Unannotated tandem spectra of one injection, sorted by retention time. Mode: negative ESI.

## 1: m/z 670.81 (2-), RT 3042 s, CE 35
342.09   2;
527.88   8;
593.11   4;
620.93   2;
624.52   13;
626.38   6;
641.51   4;
646.75   56;
647.40   100;
649.85   4;
652.27   9;
653.62   2;
920.80   2;
1249.69   4;
1250.68   26;
1251.77   10;
1252.60   3;
1305.41   3

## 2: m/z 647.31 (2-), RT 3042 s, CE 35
589.33   2;
624.61   100;
1087.68   2

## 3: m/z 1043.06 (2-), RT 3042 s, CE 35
810.65   3;
853.06   3;
868.33   27;
876.88   4;
885.85   3;
990.47   4;
997.41   8;
999.48   3;
1006.40   9;
1012.28   86;
1013.16   4;
1019.30   40;
1021.26   100;
1022.06   5;
1024.97   3;
1025.63   11;
1028.36   26;
1034.25   12

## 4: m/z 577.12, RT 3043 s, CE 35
193.05   31;
214.95   7;
235.06   13;
261.03   15;
271.20   17;
278.86   11;
323.17   7;
341.13   9;
364.93   9;
383.03   51;
409.08   73;
433.30   93;
473.03   8;
475.26   36;
511.25   12;
511.87   9;
515.39   29;
516.97   100

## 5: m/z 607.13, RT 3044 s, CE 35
193.03   27;
197.11   17;
214.95   8;
217.15   6;
261.11   33;
265.15   27;
308.97   11;
349.17   9;
353.11   8;
365.06   8;
409.06   60;
412.99   51;
431.09   11;
503.01   10;
526.32   6;
546.96   100;
588.83   5;
589.57   6

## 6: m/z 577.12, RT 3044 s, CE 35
167.06   6;
193.10   30;
214.88   8;
217.04   6;
235.18   12;
261.13   19;
271.17   10;
278.92   7;
341.08   10;
383.09   42;
401.07   10;
409.03   84;
433.27   79;
475.26   27;
511.48   15;
515.22   19;
516.96   100;
558.26   8

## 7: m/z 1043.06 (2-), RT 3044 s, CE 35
853.16   7;
868.21   32;
876.82   4;
877.56   3;
885.74   5;
918.01   3;
997.27   8;
999.33   4;
1006.36   15;
1012.34   100;
1013.21   7;
1019.37   48;
1021.05   70;
1021.77   66;
1025.35   17;
1028.34   30;
1034.25   12;
1411.82   4

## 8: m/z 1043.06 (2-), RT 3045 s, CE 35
810.44   3;
853.17   9;
868.01   25;
868.71   3;
876.95   6;
904.15   4;
926.11   3;
997.07   10;
997.77   4;
1006.09   15;
1012.00   66;
1012.74   13;
1019.19   42;
1021.15   100;
1025.10   17;
1028.22   34;
1034.15   5;
1539.79   3

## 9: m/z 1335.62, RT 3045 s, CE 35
749.69   7;
877.51   9;
881.57   16;
925.61   9;
967.53   15;
991.52   15;
1009.48   30;
1025.50   26;
1027.39   16;
1043.59   15;
1171.59   52;
1189.56   100;
1207.42   9;
1231.42   24;
1275.52   10;
1290.80   5;
1293.57   39;
1317.55   35

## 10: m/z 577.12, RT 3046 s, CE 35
192.98   21;
214.97   9;
217.15   6;
235.13   13;
261.16   16;
271.07   12;
279.08   8;
323.17   10;
339.09   8;
365.01   13;
383.03   38;
401.10   9;
409.05   81;
433.26   59;
475.29   25;
511.44   8;
515.27   11;
516.98   100

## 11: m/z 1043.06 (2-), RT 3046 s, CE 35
810.62   5;
853.01   5;
862.01   3;
868.24   27;
877.03   7;
885.94   3;
990.12   3;
997.22   14;
1006.21   14;
1012.31   77;
1013.15   4;
1019.34   35;
1021.31   100;
1022.16   5;
1025.39   10;
1028.06   19;
1028.71   10;
1034.14   15

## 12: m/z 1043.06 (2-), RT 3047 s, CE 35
810.70   5;
868.20   33;
876.90   8;
997.10   13;
997.73   5;
999.12   4;
1006.08   12;
1006.68   4;
1012.17   100;
1019.20   46;
1021.07   91;
1021.74   24;
1024.94   19;
1025.67   7;
1028.14   30;
1028.76   6;
1034.07   4;
1539.88   4

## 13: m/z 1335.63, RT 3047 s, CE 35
719.55   7;
863.32   6;
877.48   8;
881.65   13;
907.45   6;
925.43   10;
967.52   19;
991.44   10;
1009.52   27;
1025.53   19;
1027.48   21;
1043.48   18;
1171.56   62;
1189.57   100;
1231.58   19;
1275.59   11;
1293.51   42;
1317.63   39

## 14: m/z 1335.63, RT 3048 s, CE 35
877.48   14;
881.58   11;
925.44   10;
967.48   24;
1009.58   28;
1025.53   22;
1027.48   15;
1043.53   19;
1171.52   51;
1172.53   23;
1189.48   100;
1190.49   55;
1231.51   19;
1232.37   11;
1293.58   29;
1294.61   23;
1317.49   58;
1318.54   22

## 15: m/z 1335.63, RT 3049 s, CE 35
673.48   7;
719.44   6;
835.42   6;
877.44   16;
881.57   10;
967.58   18;
991.47   11;
1009.53   23;
1025.50   21;
1027.43   20;
1043.55   14;
1171.55   52;
1189.58   100;
1207.59   11;
1231.49   22;
1275.61   8;
1293.67   43;
1317.50   52

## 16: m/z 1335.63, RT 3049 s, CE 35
877.45   14;
967.51   34;
968.55   18;
991.41   14;
1009.53   27;
1010.31   14;
1025.60   20;
1043.59   22;
1153.63   13;
1171.57   65;
1172.61   34;
1189.51   100;
1190.60   72;
1231.53   26;
1293.45   37;
1294.70   21;
1317.43   62;
1318.51   26

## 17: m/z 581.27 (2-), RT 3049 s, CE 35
479.34   1;
528.34   1;
537.32   1;
550.88   1;
558.29   100;
559.56   2;
560.50   1;
562.64   1;
1117.70   2

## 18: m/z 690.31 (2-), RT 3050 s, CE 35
605.47   2;
606.49   2;
607.41   2;
615.71   2;
616.38   1;
637.31   9;
644.42   1;
646.40   52;
654.58   1;
667.22   58;
667.92   4;
669.39   1;
672.56   1;
673.80   1;
1215.57   2;
1275.55   8;
1335.54   100

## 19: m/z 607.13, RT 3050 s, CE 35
193.02   35;
197.04   23;
217.06   7;
237.08   11;
261.05   25;
265.20   30;
308.97   17;
349.18   8;
364.97   12;
369.08   9;
408.40   10;
409.00   89;
410.10   11;
413.09   46;
414.03   6;
431.24   7;
546.95   100;
548.09   30

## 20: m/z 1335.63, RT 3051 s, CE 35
877.47   19;
881.55   17;
967.50   22;
991.49   11;
1009.50   29;
1010.46   16;
1025.51   17;
1027.46   25;
1043.50   17;
1171.52   71;
1172.59   17;
1189.56   100;
1190.69   48;
1231.55   17;
1293.52   37;
1294.61   23;
1317.49   56;
1318.50   29

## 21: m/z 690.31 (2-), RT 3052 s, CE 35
518.20   2;
583.90   1;
605.41   3;
607.15   4;
616.47   10;
631.29   1;
637.28   9;
646.31   66;
652.38   1;
667.25   81;
668.29   6;
672.16   2;
957.53   2;
1215.67   3;
1275.22   3;
1275.84   8;
1335.10   14;
1335.73   100

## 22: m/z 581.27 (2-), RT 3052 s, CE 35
528.34   1;
537.40   1;
558.27   100;
559.14   1;
560.13   3;
562.24   1;
563.33   1;
913.57   1;
1057.48   1;
1117.51   1

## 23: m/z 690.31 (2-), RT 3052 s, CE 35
497.19   2;
517.41   2;
518.48   2;
598.60   5;
607.46   6;
616.66   3;
637.42   11;
646.39   59;
647.00   17;
667.42   100;
668.83   2;
672.20   2;
673.49   3;
1215.69   2;
1275.65   11;
1276.65   4;
1335.59   94;
1336.63   39

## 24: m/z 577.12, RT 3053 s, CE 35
216.98   38;
323.19   14;
365.28   22;
366.16   25;
383.01   53;
383.76   13;
401.98   21;
408.98   73;
410.13   24;
433.34   35;
475.13   16;
517.72   58;
518.38   83;
529.24   60;
532.84   100;
542.65   15

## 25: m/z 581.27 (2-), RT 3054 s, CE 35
537.30   2;
558.31   100;
1057.70   1

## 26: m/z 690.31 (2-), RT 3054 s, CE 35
517.47   7;
598.49   2;
605.31   2;
607.33   4;
616.37   2;
637.34   12;
646.37   52;
647.32   2;
650.43   2;
667.28   78;
671.33   3;
672.16   2;
680.73   3;
957.53   2;
1215.67   2;
1275.48   12;
1335.00   4;
1335.69   100

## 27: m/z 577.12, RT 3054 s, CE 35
166.95   11;
193.10   21;
217.15   10;
235.05   26;
261.14   28;
279.00   11;
365.09   18;
382.97   75;
384.00   15;
401.06   23;
408.99   83;
410.03   22;
433.18   28;
475.27   12;
476.35   11;
516.99   100;
518.13   32;
559.39   10

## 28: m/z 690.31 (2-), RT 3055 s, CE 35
492.35   2;
517.62   2;
518.28   2;
598.50   2;
606.49   3;
607.36   6;
616.72   3;
637.26   11;
637.89   5;
644.98   3;
646.50   55;
667.39   100;
672.60   4;
1215.54   5;
1275.61   6;
1276.63   2;
1335.57   93;
1336.63   33

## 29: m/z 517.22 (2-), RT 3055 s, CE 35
309.26   39;
345.23   29;
354.36   19;
413.32   32;
444.61   31;
486.51   60;
508.41   67;
533.36   85;
534.35   16;
551.38   67;
633.60   18;
647.44   30;
665.51   39;
666.60   12;
691.40   18;
709.43   100;
710.51   28;
809.53   15

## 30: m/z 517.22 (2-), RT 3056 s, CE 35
309.31   40;
345.39   29;
413.31   21;
444.47   27;
486.51   42;
508.53   62;
533.38   82;
534.38   26;
551.42   63;
552.44   16;
633.45   25;
647.46   32;
648.51   12;
665.39   26;
691.43   18;
709.44   100;
710.53   33;
809.45   12

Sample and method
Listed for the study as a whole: food metagenome, blank sample
MS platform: LTQ-FT (Thermo Fisher Scientific)
Sample: food: Pork hum; organism: food metagenome
Dataset: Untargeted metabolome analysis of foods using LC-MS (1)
